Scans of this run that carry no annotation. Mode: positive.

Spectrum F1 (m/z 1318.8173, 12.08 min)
|idx|MZ|Intensity|
|---:|---:|---:|
|1|299.258|33|
|2|300.262|5|
|3|379.224|3|
|4|422.266|17|
|5|423.270|4|
|6|440.277|100|
|7|441.280|21|
|8|879.545|41|
|9|880.547|18|
|10|881.554|4|
|11|1318.814|10|

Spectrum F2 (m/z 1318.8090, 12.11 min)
|idx|MZ|Intensity|
|---:|---:|---:|
|1|268.265|3|
|2|299.258|34|
|3|300.260|6|
|4|422.266|16|
|5|440.277|100|
|6|441.280|18|
|7|879.544|40|
|8|880.547|18|
|9|1318.816|10|

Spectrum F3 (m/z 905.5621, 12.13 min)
|idx|MZ|Intensity|
|---:|---:|---:|
|1|216.062|3|
|2|299.257|28|
|3|300.261|6|
|4|324.206|5|
|5|325.273|100|
|6|326.277|21|
|7|440.276|34|
|8|441.279|6|
|9|466.292|45|
|10|467.295|10|
|11|905.561|10|

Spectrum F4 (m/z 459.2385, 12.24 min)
|idx|MZ|Intensity|
|---:|---:|---:|
|1|120.044|24|
|2|146.023|100|
|3|147.027|5|
|4|178.123|13|
|5|189.066|6|
|6|227.080|5|
|7|266.128|6|
|8|297.159|56|
|9|298.162|10|
|10|308.103|10|
|11|322.192|9|
|12|459.238|89|

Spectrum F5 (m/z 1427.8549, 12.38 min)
|idx|MZ|Intensity|
|---:|---:|---:|
|1|325.273|24|
|2|326.277|5|
|3|448.282|16|
|4|449.287|3|
|5|466.292|100|
|6|467.296|21|
|7|468.298|3|
|8|931.576|46|
|9|932.579|21|
|10|933.582|5|
|11|1427.858|5|

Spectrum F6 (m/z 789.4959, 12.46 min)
|idx|MZ|Intensity|
|---:|---:|---:|
|1|324.207|100|
|2|325.210|24|
|3|325.273|8|
|4|338.223|16|
|5|466.293|11|

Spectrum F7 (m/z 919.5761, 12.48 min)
|idx|MZ|Intensity|
|---:|---:|---:|
|1|216.063|5|
|2|313.273|100|
|3|314.276|21|
|4|325.273|42|
|5|326.277|8|
|6|338.222|4|
|7|454.292|44|
|8|455.296|10|
|9|466.292|54|
|10|467.295|13|
|11|919.575|17|

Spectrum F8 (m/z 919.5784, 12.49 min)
|idx|MZ|Intensity|
|---:|---:|---:|
|1|216.063|5|
|2|294.279|4|
|3|313.273|100|
|4|314.277|20|
|5|325.273|50|
|6|326.277|9|
|7|338.222|7|
|8|454.292|54|
|9|455.295|13|
|10|466.292|69|
|11|467.295|16|
|12|919.577|20|

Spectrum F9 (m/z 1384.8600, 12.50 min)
|idx|MZ|Intensity|
|---:|---:|---:|
|1|313.274|29|
|2|314.276|6|
|3|325.273|23|
|4|338.222|5|
|5|448.282|13|
|6|454.293|32|
|7|455.294|8|
|8|466.292|100|
|9|467.296|23|
|10|919.576|30|
|11|920.579|14|
|12|931.576|19|
|13|932.579|10|
|14|1384.860|18|

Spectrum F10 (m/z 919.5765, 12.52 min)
|idx|MZ|Intensity|
|---:|---:|---:|
|1|216.063|9|
|2|282.280|5|
|3|294.280|5|
|4|313.274|89|
|5|314.278|17|
|6|325.273|73|
|7|326.278|14|
|8|338.222|14|
|9|448.283|4|
|10|454.292|78|
|11|455.296|15|
|12|466.292|100|
|13|467.296|25|
|14|919.576|31|

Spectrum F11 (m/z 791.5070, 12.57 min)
|idx|MZ|Intensity|
|---:|---:|---:|
|1|324.206|13|
|2|325.209|3|
|3|338.222|100|
|4|339.225|22|

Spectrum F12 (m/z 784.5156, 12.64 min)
|idx|MZ|Intensity|
|---:|---:|---:|
|1|155.011|3|
|2|216.064|4|
|3|282.279|5|
|4|299.204|3|
|5|313.274|70|
|6|314.276|11|
|7|331.228|4|
|8|338.220|4|
|9|436.282|5|
|10|454.292|100|
|11|455.295|24|

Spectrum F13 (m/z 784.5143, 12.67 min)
|idx|MZ|Intensity|
|---:|---:|---:|
|1|155.010|3|
|2|216.063|3|
|3|282.278|5|
|4|313.274|71|
|5|314.277|13|
|6|331.231|4|
|7|436.282|6|
|8|454.292|100|
|9|455.296|22|
|10|456.297|4|

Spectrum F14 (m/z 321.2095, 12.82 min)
|idx|MZ|Intensity|
|---:|---:|---:|
|1|94.065|4|
|2|220.170|20|
|3|236.118|3|
|4|252.113|100|
|5|253.121|12|
|6|266.130|4|
|7|287.205|3|
|8|289.184|4|
|9|294.160|3|
|10|307.194|4|
|11|309.184|14|

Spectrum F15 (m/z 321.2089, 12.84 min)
|idx|MZ|Intensity|
|---:|---:|---:|
|1|83.085|4|
|2|97.101|3|
|3|220.170|9|
|4|236.119|3|
|5|252.113|100|
|6|253.120|12|
|7|266.128|4|
|8|287.205|5|
|9|289.183|6|
|10|292.145|4|
|11|294.160|3|
|12|307.193|7|
|13|309.184|16|

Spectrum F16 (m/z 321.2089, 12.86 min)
|idx|MZ|Intensity|
|---:|---:|---:|
|1|220.169|7|
|2|236.119|4|
|3|252.113|100|
|4|253.121|10|
|5|266.128|4|
|6|287.203|5|
|7|289.183|5|
|8|307.193|5|
|9|309.184|15|

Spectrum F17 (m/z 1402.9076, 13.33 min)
|idx|MZ|Intensity|
|---:|---:|---:|
|1|327.289|19|
|2|328.294|4|
|3|338.223|10|
|4|339.226|4|
|5|450.299|15|
|6|451.302|4|
|7|468.309|100|
|8|469.312|22|
|9|470.313|3|
|10|935.607|35|
|11|936.611|14|
|12|937.613|3|
|13|1402.907|12|

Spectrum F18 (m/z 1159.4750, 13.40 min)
|idx|MZ|Intensity|
|---:|---:|---:|
|1|155.070|4|
|2|156.073|1|
|3|338.223|1|
|4|539.217|1|
|5|625.244|1|
|6|1159.475|100|

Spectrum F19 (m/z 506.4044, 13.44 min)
|idx|MZ|Intensity|
|---:|---:|---:|
|1|86.096|3|
|2|104.107|100|
|3|105.110|4|
|4|132.102|20|
|5|506.405|67|

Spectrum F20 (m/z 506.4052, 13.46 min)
|idx|MZ|Intensity|
|---:|---:|---:|
|1|104.107|100|
|2|105.110|5|
|3|132.102|19|
|4|506.404|63|

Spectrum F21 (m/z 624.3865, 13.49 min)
|idx|MZ|Intensity|
|---:|---:|---:|
|1|255.159|4|
|2|311.257|6|
|3|314.090|6|
|4|331.957|5|
|5|365.269|12|
|6|393.971|6|
|7|475.994|5|
|8|477.990|5|
|9|483.367|43|
|10|484.372|12|
|11|540.005|10|
|12|558.015|4|
|13|622.028|100|
|14|624.387|20|

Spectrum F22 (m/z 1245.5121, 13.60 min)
|idx|MZ|Intensity|
|---:|---:|---:|
|1|155.070|5|
|2|1241.562|3|
|3|1245.515|100|

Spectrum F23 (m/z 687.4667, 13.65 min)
|idx|MZ|Intensity|
|---:|---:|---:|
|1|352.238|32|
|2|353.241|27|
|3|354.244|4|
|4|355.227|100|
|5|356.231|20|
|6|357.227|5|

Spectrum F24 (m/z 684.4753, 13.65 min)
|idx|MZ|Intensity|
|---:|---:|---:|
|1|352.238|100|
|2|353.241|22|
|3|355.228|17|

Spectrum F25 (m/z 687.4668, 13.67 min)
|idx|MZ|Intensity|
|---:|---:|---:|
|1|352.238|31|
|2|353.241|25|
|3|354.245|4|
|4|355.227|100|
|5|356.230|19|
|6|357.228|5|

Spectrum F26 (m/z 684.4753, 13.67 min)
|idx|MZ|Intensity|
|---:|---:|---:|
|1|352.238|100|
|2|353.242|20|
|3|355.227|18|
|4|356.230|3|

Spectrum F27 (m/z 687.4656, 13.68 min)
|idx|MZ|Intensity|
|---:|---:|---:|
|1|352.239|33|
|2|353.242|28|
|3|354.246|4|
|4|355.228|100|
|5|356.232|17|
|6|357.227|5|

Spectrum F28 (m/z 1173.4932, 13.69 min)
|idx|MZ|Intensity|
|---:|---:|---:|
|1|155.070|4|
|2|1173.492|100|

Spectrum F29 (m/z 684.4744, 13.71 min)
|idx|MZ|Intensity|
|---:|---:|---:|
|1|234.148|4|
|2|352.238|100|
|3|353.242|21|
|4|355.227|11|

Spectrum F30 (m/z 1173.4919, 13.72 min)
|idx|MZ|Intensity|
|---:|---:|---:|
|1|155.070|3|
|2|1173.491|100|

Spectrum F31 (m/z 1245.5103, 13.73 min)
|idx|MZ|Intensity|
|---:|---:|---:|
|1|69.034|1|
|2|155.070|5|
|3|156.075|1|
|4|241.108|2|
|5|242.111|1|
|6|259.119|1|
|7|625.247|1|
|8|643.258|1|
|9|711.283|1|
|10|729.288|1|
|11|883.354|1|
|12|1241.560|3|
|13|1242.560|1|
|14|1245.511|100|

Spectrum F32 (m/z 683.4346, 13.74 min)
|idx|MZ|Intensity|
|---:|---:|---:|
|1|234.149|8|
|2|324.207|6|
|3|350.224|3|
|4|352.238|100|
|5|353.242|21|
|6|355.228|5|
|7|683.433|31|

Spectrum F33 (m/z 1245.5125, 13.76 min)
|idx|MZ|Intensity|
|---:|---:|---:|
|1|69.034|1|
|2|155.069|6|
|3|156.073|1|
|4|241.106|2|
|5|327.145|1|
|6|1241.560|2|
|7|1242.564|1|
|8|1245.512|100|

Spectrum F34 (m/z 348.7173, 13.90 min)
|idx|MZ|Intensity|
|---:|---:|---:|
|1|175.086|4|
|2|236.118|3|
|3|252.113|100|
|4|253.120|14|
|5|266.128|6|
|6|292.145|8|
|7|306.159|4|
|8|322.192|4|
|9|337.215|21|

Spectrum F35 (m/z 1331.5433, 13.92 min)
|idx|MZ|Intensity|
|---:|---:|---:|
|1|155.070|5|
|2|241.108|3|
|3|1331.549|100|

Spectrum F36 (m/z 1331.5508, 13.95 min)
|idx|MZ|Intensity|
|---:|---:|---:|
|1|155.070|5|
|2|241.108|3|
|3|1327.590|3|
|4|1331.549|100|

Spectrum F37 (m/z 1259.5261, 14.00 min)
|idx|MZ|Intensity|
|---:|---:|---:|
|1|155.070|5|
|2|1255.569|2|
|3|1259.525|100|

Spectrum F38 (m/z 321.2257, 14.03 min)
|idx|MZ|Intensity|
|---:|---:|---:|
|1|105.070|3|
|2|107.049|7|
|3|133.065|8|
|4|236.119|4|
|5|245.190|4|
|6|252.112|100|
|7|253.121|12|
|8|266.128|4|
|9|294.158|3|
|10|309.184|15|

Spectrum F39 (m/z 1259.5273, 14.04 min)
|idx|MZ|Intensity|
|---:|---:|---:|
|1|69.033|1|
|2|155.070|6|
|3|156.073|1|
|4|241.107|2|
|5|345.153|1|
|6|1255.569|2|
|7|1256.576|1|
|8|1259.528|100|

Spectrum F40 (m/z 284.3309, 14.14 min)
|idx|MZ|Intensity|
|---:|---:|---:|
|1|95.085|4|
|2|284.331|100|

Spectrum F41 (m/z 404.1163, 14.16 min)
|idx|MZ|Intensity|
|---:|---:|---:|
|1|252.112|71|
|2|253.117|17|
|3|266.129|28|
|4|267.131|6|
|5|308.175|5|
|6|319.014|8|
|7|322.189|9|
|8|323.195|9|
|9|330.023|7|
|10|331.031|8|
|11|332.021|9|
|12|333.029|8|
|13|402.116|58|
|14|404.115|100|

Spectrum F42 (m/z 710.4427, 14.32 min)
|idx|MZ|Intensity|
|---:|---:|---:|
|1|83.086|4|
|2|97.102|3|
|3|245.193|6|
|4|273.188|100|
|5|274.192|16|
|6|275.186|4|
|7|338.223|7|
|8|569.423|13|
|9|570.427|5|
|10|710.441|32|

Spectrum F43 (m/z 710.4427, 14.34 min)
|idx|MZ|Intensity|
|---:|---:|---:|
|1|245.193|6|
|2|273.188|100|
|3|274.191|15|
|4|275.186|5|
|5|338.223|4|
|6|569.423|14|
|7|570.426|4|
|8|710.441|30|

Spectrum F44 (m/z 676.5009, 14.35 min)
|idx|MZ|Intensity|
|---:|---:|---:|
|1|112.028|3|
|2|230.135|23|
|3|338.222|100|
|4|339.226|22|
|5|348.242|29|
|6|348.744|11|
|7|351.251|32|
|8|352.255|7|
|9|512.371|18|
|10|512.874|11|
|11|513.375|4|

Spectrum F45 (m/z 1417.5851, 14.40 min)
|idx|MZ|Intensity|
|---:|---:|---:|
|1|69.034|1|
|2|155.070|5|
|3|156.073|1|
|4|241.107|2|
|5|242.110|1|
|6|259.117|1|
|7|327.144|1|
|8|345.154|1|
|9|569.422|1|
|10|1413.631|3|
|11|1414.637|1|
|12|1417.584|100|

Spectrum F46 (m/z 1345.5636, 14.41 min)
|idx|MZ|Intensity|
|---:|---:|---:|
|1|155.070|6|
|2|156.074|1|
|3|241.107|2|
|4|327.143|1|
|5|1345.562|100|

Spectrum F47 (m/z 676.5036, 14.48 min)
|idx|MZ|Intensity|
|---:|---:|---:|
|1|230.135|15|
|2|338.223|4|
|3|348.242|72|
|4|348.744|33|
|5|349.245|7|
|6|351.250|100|
|7|352.254|19|
|8|512.372|37|
|9|512.873|21|
|10|513.375|8|

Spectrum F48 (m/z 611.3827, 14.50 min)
|idx|MZ|Intensity|
|---:|---:|---:|
|1|95.085|4|
|2|150.127|18|
|3|203.154|29|
|4|204.156|4|
|5|221.165|47|
|6|222.168|6|
|7|283.121|8|
|8|301.131|100|
|9|302.134|13|
|10|311.257|41|
|11|312.263|7|
|12|315.146|4|
|13|375.168|4|
|14|611.381|89|

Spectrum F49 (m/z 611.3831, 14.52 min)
|idx|MZ|Intensity|
|---:|---:|---:|
|1|95.085|5|
|2|121.101|4|
|3|150.128|20|
|4|203.154|26|
|5|204.156|4|
|6|221.164|47|
|7|222.169|7|
|8|283.121|9|
|9|301.131|100|
|10|302.135|14|
|11|311.257|40|
|12|312.262|8|
|13|375.167|3|
|14|611.380|98|

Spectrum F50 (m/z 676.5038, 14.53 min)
|idx|MZ|Intensity|
|---:|---:|---:|
|1|230.135|13|
|2|338.223|3|
|3|348.242|73|
|4|348.744|31|
|5|349.245|7|
|6|351.250|100|
|7|352.254|20|
|8|512.372|36|
|9|512.874|20|
|10|513.375|7|

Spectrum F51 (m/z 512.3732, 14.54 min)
|idx|MZ|Intensity|
|---:|---:|---:|
|1|95.085|6|
|2|112.028|18|
|3|131.001|10|
|4|193.115|7|
|5|223.049|12|
|6|230.135|28|
|7|293.179|19|
|8|311.190|27|
|9|312.192|7|
|10|329.200|9|
|11|348.242|100|
|12|348.744|38|
|13|349.243|7|
|14|512.372|29|

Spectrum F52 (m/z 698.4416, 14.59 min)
|idx|MZ|Intensity|
|---:|---:|---:|
|1|83.086|4|
|2|95.086|4|
|3|97.101|4|
|4|109.101|3|
|5|234.149|6|
|6|245.193|7|
|7|273.188|100|
|8|274.192|13|
|9|275.188|3|
|10|324.208|5|
|11|338.223|8|
|12|557.422|15|
|13|558.425|5|
|14|698.441|33|

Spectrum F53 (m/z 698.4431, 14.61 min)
|idx|MZ|Intensity|
|---:|---:|---:|
|1|83.086|3|
|2|95.086|4|
|3|97.102|5|
|4|234.148|4|
|5|245.193|6|
|6|273.188|100|
|7|274.192|15|
|8|275.186|5|
|9|292.191|3|
|10|324.208|5|
|11|338.224|8|
|12|557.424|17|
|13|558.425|6|
|14|698.442|34|

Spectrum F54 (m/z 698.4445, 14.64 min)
|idx|MZ|Intensity|
|---:|---:|---:|
|1|83.086|4|
|2|95.085|4|
|3|97.101|4|
|4|234.149|4|
|5|245.157|7|
|6|245.192|6|
|7|273.188|100|
|8|274.191|14|
|9|292.191|3|
|10|324.208|6|
|11|338.223|12|
|12|557.422|17|
|13|558.426|5|
|14|698.441|35|

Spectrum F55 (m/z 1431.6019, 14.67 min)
|idx|MZ|Intensity|
|---:|---:|---:|
|1|155.070|5|
|2|241.107|2|
|3|259.115|1|
|4|1427.645|2|
|5|1431.601|100|

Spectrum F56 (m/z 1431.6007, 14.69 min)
|idx|MZ|Intensity|
|---:|---:|---:|
|1|155.070|6|
|2|156.073|1|
|3|241.105|2|
|4|242.109|1|
|5|259.116|1|
|6|327.143|1|
|7|1427.650|2|
|8|1431.600|100|

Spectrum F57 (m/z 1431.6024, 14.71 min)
|idx|MZ|Intensity|
|---:|---:|---:|
|1|155.070|5|
|2|156.073|1|
|3|241.106|3|
|4|327.144|1|
|5|345.155|1|
|6|1427.653|3|
|7|1428.652|2|
|8|1431.600|100|

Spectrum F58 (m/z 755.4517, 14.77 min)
|idx|MZ|Intensity|
|---:|---:|---:|
|1|95.085|4|
|2|245.193|7|
|3|261.221|7|
|4|273.188|100|
|5|274.191|17|
|6|289.216|63|
|7|290.220|9|
|8|307.227|20|
|9|583.439|32|
|10|584.441|12|
|11|599.467|6|
|12|617.476|6|
|13|740.486|9|
|14|755.451|12|

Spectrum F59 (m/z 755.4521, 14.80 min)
|idx|MZ|Intensity|
|---:|---:|---:|
|1|95.085|3|
|2|245.193|7|
|3|261.222|5|
|4|273.188|100|
|5|274.191|16|
|6|275.185|4|
|7|289.216|38|
|8|290.220|5|
|9|307.227|14|
|10|583.439|31|
|11|584.442|10|
|12|599.467|4|
|13|740.483|5|
|14|755.452|11|

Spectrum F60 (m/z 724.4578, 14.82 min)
|idx|MZ|Intensity|
|---:|---:|---:|
|1|245.193|6|
|2|273.188|100|
|3|274.191|15|
|4|275.186|4|
|5|583.438|12|
|6|584.442|4|
|7|724.456|31|

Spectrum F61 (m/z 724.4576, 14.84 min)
|idx|MZ|Intensity|
|---:|---:|---:|
|1|245.193|6|
|2|273.188|100|
|3|274.191|15|
|4|275.186|4|
|5|583.438|13|
|6|584.441|4|
|7|724.457|30|

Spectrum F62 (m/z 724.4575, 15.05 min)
|idx|MZ|Intensity|
|---:|---:|---:|
|1|245.193|6|
|2|273.188|100|
|3|274.191|15|
|4|275.187|4|
|5|583.438|12|
|6|584.442|4|
|7|724.456|33|

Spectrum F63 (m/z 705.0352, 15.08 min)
|idx|MZ|Intensity|
|---:|---:|---:|
|1|237.143|12|
|2|362.258|21|
|3|362.759|9|
|4|365.266|100|
|5|366.271|7|
|6|533.396|14|
|7|533.898|8|
|8|534.400|3|

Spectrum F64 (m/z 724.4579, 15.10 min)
|idx|MZ|Intensity|
|---:|---:|---:|
|1|109.101|3|
|2|245.157|4|
|3|245.193|5|
|4|273.188|100|
|5|274.192|15|
|6|275.186|5|
|7|338.223|4|
|8|583.438|12|
|9|584.442|4|
|10|724.457|33|

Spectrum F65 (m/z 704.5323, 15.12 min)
|idx|MZ|Intensity|
|---:|---:|---:|
|1|112.028|5|
|2|237.144|26|
|3|362.258|39|
|4|362.760|17|
|5|363.260|4|
|6|365.266|100|
|7|366.270|15|
|8|533.396|28|
|9|533.898|20|
|10|534.399|9|

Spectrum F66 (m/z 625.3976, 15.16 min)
|idx|MZ|Intensity|
|---:|---:|---:|
|1|150.128|15|
|2|203.155|26|
|3|217.171|6|
|4|221.165|43|
|5|235.181|10|
|6|283.120|7|
|7|301.131|100|
|8|302.136|13|
|9|311.259|8|
|10|315.147|22|
|11|325.275|33|
|12|326.278|7|
|13|623.032|16|
|14|625.397|93|

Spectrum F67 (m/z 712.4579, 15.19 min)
|idx|MZ|Intensity|
|---:|---:|---:|
|1|95.086|3|
|2|245.193|5|
|3|273.188|100|
|4|274.191|15|
|5|275.187|5|
|6|301.221|4|
|7|338.223|45|
|8|339.226|10|
|9|571.439|15|
|10|572.442|5|
|11|712.457|34|

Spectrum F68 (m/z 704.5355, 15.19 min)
|idx|MZ|Intensity|
|---:|---:|---:|
|1|237.143|9|
|2|362.258|46|
|3|362.761|20|
|4|363.261|5|
|5|365.266|100|
|6|366.270|16|
|7|533.396|24|
|8|533.897|17|
|9|534.399|6|

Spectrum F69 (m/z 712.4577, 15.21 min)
|idx|MZ|Intensity|
|---:|---:|---:|
|1|245.193|6|
|2|273.188|100|
|3|274.191|16|
|4|275.186|4|
|5|301.220|3|
|6|338.222|22|
|7|339.226|5|
|8|571.438|11|
|9|572.443|4|
|10|712.457|24|

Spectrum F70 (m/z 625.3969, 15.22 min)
|idx|MZ|Intensity|
|---:|---:|---:|
|1|81.070|4|
|2|83.085|4|
|3|150.128|17|
|4|203.154|28|
|5|221.164|50|
|6|222.167|6|
|7|283.121|7|
|8|301.131|100|
|9|302.134|12|
|10|315.147|8|
|11|325.274|39|
|12|326.277|7|
|13|623.032|16|
|14|625.396|94|

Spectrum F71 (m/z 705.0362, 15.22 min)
|idx|MZ|Intensity|
|---:|---:|---:|
|1|237.143|4|
|2|362.258|21|
|3|362.760|10|
|4|363.261|3|
|5|365.266|100|
|6|366.269|7|
|7|533.394|12|
|8|533.897|9|

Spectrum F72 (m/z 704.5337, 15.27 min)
|idx|MZ|Intensity|
|---:|---:|---:|
|1|237.143|8|
|2|362.258|45|
|3|362.760|19|
|4|363.261|4|
|5|365.266|100|
|6|366.270|16|
|7|533.396|25|
|8|533.897|17|
|9|534.398|6|

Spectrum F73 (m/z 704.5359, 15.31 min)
|idx|MZ|Intensity|
|---:|---:|---:|
|1|237.142|9|
|2|362.258|48|
|3|362.759|20|
|4|363.260|6|
|5|365.266|100|
|6|366.269|14|
|7|533.395|26|
|8|533.897|17|
|9|534.398|6|

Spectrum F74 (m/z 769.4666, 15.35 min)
|idx|MZ|Intensity|
|---:|---:|---:|
|1|97.101|3|
|2|109.101|4|
|3|245.192|6|
|4|261.220|4|
|5|273.188|100|
|6|274.191|16|
|7|289.216|27|
|8|290.219|4|
|9|307.226|8|
|10|597.454|36|
|11|598.456|12|
|12|599.459|4|
|13|754.503|3|
|14|769.466|14|

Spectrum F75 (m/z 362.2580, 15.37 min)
|idx|MZ|Intensity|
|---:|---:|---:|
|1|81.070|17|
|2|83.086|22|
|3|93.070|17|
|4|95.086|22|
|5|97.101|15|
|6|121.102|16|
|7|131.002|24|
|8|142.026|15|
|9|251.236|39|
|10|292.222|24|
|11|325.206|30|
|12|325.274|22|
|13|329.251|25|
|14|362.258|100|

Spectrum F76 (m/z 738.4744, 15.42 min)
|idx|MZ|Intensity|
|---:|---:|---:|
|1|83.085|3|
|2|95.086|4|
|3|97.101|4|
|4|109.101|3|
|5|245.193|5|
|6|271.173|4|
|7|273.188|100|
|8|274.191|15|
|9|275.186|4|
|10|597.454|11|
|11|598.457|4|
|12|736.456|3|
|13|738.471|33|

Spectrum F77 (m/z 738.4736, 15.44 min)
|idx|MZ|Intensity|
|---:|---:|---:|
|1|245.193|5|
|2|273.188|100|
|3|274.191|15|
|4|275.185|4|
|5|597.453|10|
|6|598.457|4|
|7|738.471|31|

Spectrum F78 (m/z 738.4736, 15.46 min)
|idx|MZ|Intensity|
|---:|---:|---:|
|1|245.193|5|
|2|273.187|100|
|3|274.191|15|
|4|275.186|4|
|5|597.453|12|
|6|598.457|4|
|7|738.472|29|

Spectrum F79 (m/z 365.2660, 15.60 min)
|idx|MZ|Intensity|
|---:|---:|---:|
|1|116.070|6|
|2|265.085|5|
|3|299.230|5|
|4|350.185|12|
|5|365.265|100|

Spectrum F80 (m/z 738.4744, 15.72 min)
|idx|MZ|Intensity|
|---:|---:|---:|
|1|245.193|5|
|2|273.188|100|
|3|274.192|15|
|4|275.187|3|
|5|301.219|11|
|6|597.454|11|
|7|598.458|4|
|8|738.473|32|

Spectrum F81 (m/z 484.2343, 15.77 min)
|idx|MZ|Intensity|
|---:|---:|---:|
|1|171.054|4|
|2|251.105|16|
|3|252.110|7|
|4|310.191|45|
|5|311.193|7|
|6|322.191|100|
|7|323.194|15|
|8|484.234|5|

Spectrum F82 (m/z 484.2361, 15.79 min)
|idx|MZ|Intensity|
|---:|---:|---:|
|1|171.055|4|
|2|251.105|13|
|3|252.111|7|
|4|310.192|48|
|5|311.193|8|
|6|322.192|100|
|7|323.195|18|
|8|484.232|7|

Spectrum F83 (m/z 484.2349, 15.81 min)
|idx|MZ|Intensity|
|---:|---:|---:|
|1|251.105|13|
|2|252.111|6|
|3|310.191|41|
|4|311.194|8|
|5|322.191|100|
|6|323.194|17|
|7|484.233|7|

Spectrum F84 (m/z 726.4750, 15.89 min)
|idx|MZ|Intensity|
|---:|---:|---:|
|1|95.085|5|
|2|97.101|5|
|3|273.189|100|
|4|274.191|15|
|5|275.187|5|
|6|287.205|4|
|7|301.220|32|
|8|302.222|8|
|9|338.223|17|
|10|339.228|5|
|11|352.238|18|
|12|585.453|17|
|13|586.456|7|
|14|726.472|47|

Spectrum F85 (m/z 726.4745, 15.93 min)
|idx|MZ|Intensity|
|---:|---:|---:|
|1|97.102|3|
|2|109.101|4|
|3|245.192|5|
|4|273.188|100|
|5|274.191|14|
|6|275.186|5|
|7|301.219|19|
|8|338.223|21|
|9|339.227|6|
|10|352.238|21|
|11|353.241|9|
|12|585.451|12|
|13|586.459|4|
|14|726.469|45|

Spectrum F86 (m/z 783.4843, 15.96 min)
|idx|MZ|Intensity|
|---:|---:|---:|
|1|95.086|4|
|2|97.101|4|
|3|121.101|3|
|4|245.153|3|
|5|273.189|6|
|6|273.224|6|
|7|287.204|4|
|8|301.220|100|
|9|302.223|17|
|10|303.220|5|
|11|611.470|32|
|12|612.472|12|
|13|613.469|4|
|14|783.481|14|

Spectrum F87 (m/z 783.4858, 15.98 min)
|idx|MZ|Intensity|
|---:|---:|---:|
|1|95.086|4|
|2|97.102|5|
|3|273.187|4|
|4|273.227|7|
|5|287.203|3|
|6|301.219|100|
|7|302.224|17|
|8|303.218|4|
|9|611.468|33|
|10|612.471|13|
|11|783.482|15|

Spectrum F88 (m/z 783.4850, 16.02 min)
|idx|MZ|Intensity|
|---:|---:|---:|
|1|95.086|3|
|2|97.101|3|
|3|273.188|6|
|4|273.224|8|
|5|287.203|4|
|6|301.219|100|
|7|302.223|18|
|8|303.217|4|
|9|611.470|33|
|10|612.472|11|
|11|613.473|4|
|12|783.484|13|

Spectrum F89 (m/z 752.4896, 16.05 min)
|idx|MZ|Intensity|
|---:|---:|---:|
|1|83.086|3|
|2|95.086|3|
|3|97.101|4|
|4|135.117|3|
|5|273.189|4|
|6|273.224|5|
|7|299.204|5|
|8|301.220|100|
|9|302.223|17|
|10|303.218|4|
|11|393.262|6|
|12|611.470|11|
|13|612.473|5|
|14|752.489|39|

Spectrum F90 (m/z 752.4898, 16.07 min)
|idx|MZ|Intensity|
|---:|---:|---:|
|1|273.189|3|
|2|273.225|6|
|3|301.220|100|
|4|302.223|18|
|5|303.219|4|
|6|611.469|10|
|7|612.473|4|
|8|752.488|37|

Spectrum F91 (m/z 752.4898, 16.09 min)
|idx|MZ|Intensity|
|---:|---:|---:|
|1|273.188|4|
|2|273.225|5|
|3|301.219|100|
|4|302.223|19|
|5|303.219|4|
|6|611.469|10|
|7|612.474|4|
|8|752.489|34|

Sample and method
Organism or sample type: Pseudoalteromonas
Acquired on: impact II
Preparation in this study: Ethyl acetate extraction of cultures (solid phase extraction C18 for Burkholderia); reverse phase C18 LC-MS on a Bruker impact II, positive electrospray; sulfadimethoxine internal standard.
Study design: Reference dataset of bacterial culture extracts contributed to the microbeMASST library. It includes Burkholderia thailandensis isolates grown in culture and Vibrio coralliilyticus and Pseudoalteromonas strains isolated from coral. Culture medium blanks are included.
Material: bacterial culture from coral isolate
Extract: dried (lyophilized) material
